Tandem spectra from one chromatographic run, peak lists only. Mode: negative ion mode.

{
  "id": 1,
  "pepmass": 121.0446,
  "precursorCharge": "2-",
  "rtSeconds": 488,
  "mz": [72.008, 76.531, 76.558, 76.636, 77.942, 86.365, 96.225, 111.055, 116.070, 133.649],
  "abundance": [100, 20, 20, 21, 27, 21, 24, 39, 24, 31]
}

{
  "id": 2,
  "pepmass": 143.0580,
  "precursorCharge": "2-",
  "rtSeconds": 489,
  "mz": [72.008, 76.349, 79.731, 83.456, 87.321, 87.385, 111.055, 116.071, 121.045, 134.154],
  "abundance": [51, 14, 16, 17, 14, 16, 100, 22, 59, 16]
}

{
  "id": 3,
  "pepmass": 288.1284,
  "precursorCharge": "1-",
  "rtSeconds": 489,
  "mz": [87.008, 116.071, 117.075, 156.103, 199.109, 200.092, 200.111, 243.134, 244.139, 288.130],
  "abundance": [26, 20, 14, 19, 9, 43, 24, 9, 100, 13]
}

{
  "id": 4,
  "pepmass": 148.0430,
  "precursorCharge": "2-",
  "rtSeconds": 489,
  "mz": [70.695, 76.030, 76.366, 78.396, 83.289, 83.555, 100.039, 102.497, 133.969, 148.043],
  "abundance": [12, 9, 8, 10, 9, 8, 15, 8, 11, 100]
}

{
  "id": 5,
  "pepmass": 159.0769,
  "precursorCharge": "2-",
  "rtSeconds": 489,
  "mz": [58.938, 72.044, 87.056, 88.039, 98.060, 101.415, 115.087, 116.071, 159.077],
  "abundance": [1, 1, 7, 43, 4, 1, 28, 13, 100]
}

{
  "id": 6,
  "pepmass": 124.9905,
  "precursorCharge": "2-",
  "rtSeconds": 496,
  "mz": [79.956, 94.980, 106.980, 122.975, 124.991],
  "abundance": [48, 29, 8, 2, 100]
}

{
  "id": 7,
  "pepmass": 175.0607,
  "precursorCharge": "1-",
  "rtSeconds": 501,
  "mz": [57.033, 59.013, 71.012, 81.033, 95.049, 111.044, 112.984, 131.089, 155.034, 175.061],
  "abundance": [1, 1, 2, 2, 2, 8, 2, 2, 1, 100]
}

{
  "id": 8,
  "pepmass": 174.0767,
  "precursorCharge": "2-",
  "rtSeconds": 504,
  "mz": [74.023, 128.071, 130.050, 130.087, 174.077],
  "abundance": [6, 5, 5, 81, 100]
}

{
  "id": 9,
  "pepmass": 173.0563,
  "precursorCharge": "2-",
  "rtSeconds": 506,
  "mz": [83.024, 84.007, 86.060, 99.019, 99.055, 111.019, 113.035, 130.050, 143.046, 173.057],
  "abundance": [5, 7, 5, 17, 19, 10, 93, 13, 100, 19]
}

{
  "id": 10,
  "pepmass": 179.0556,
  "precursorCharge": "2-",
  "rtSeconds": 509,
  "mz": [59.013, 71.013, 73.028, 75.008, 87.007, 89.023, 99.044, 133.050, 161.045, 179.056],
  "abundance": [7, 5, 13, 8, 3, 31, 1, 4, 16, 100]
}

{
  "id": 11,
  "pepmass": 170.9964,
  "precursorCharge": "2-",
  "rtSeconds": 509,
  "mz": [59.013, 79.956, 96.959, 100.039, 127.051, 127.076, 170.996],
  "abundance": [3, 3, 57, 15, 5, 21, 100]
}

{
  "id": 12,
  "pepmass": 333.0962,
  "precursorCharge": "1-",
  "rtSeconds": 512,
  "mz": [78.958, 96.969, 197.022, 215.033, 333.096],
  "abundance": [62, 18, 49, 12, 100]
}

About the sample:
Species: Homo sapiens
Instrument: Thermo Q Exactive HF hybrid Orbitrap
Material: feces
Clinical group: not peanut allergic (tolerant)
Time: infancy
This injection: allergic infant: Tolerant infant; chromatography: HILIC; SeQuant ZIC-pHILIC (150 x 2.1 mm,5um)
Dataset: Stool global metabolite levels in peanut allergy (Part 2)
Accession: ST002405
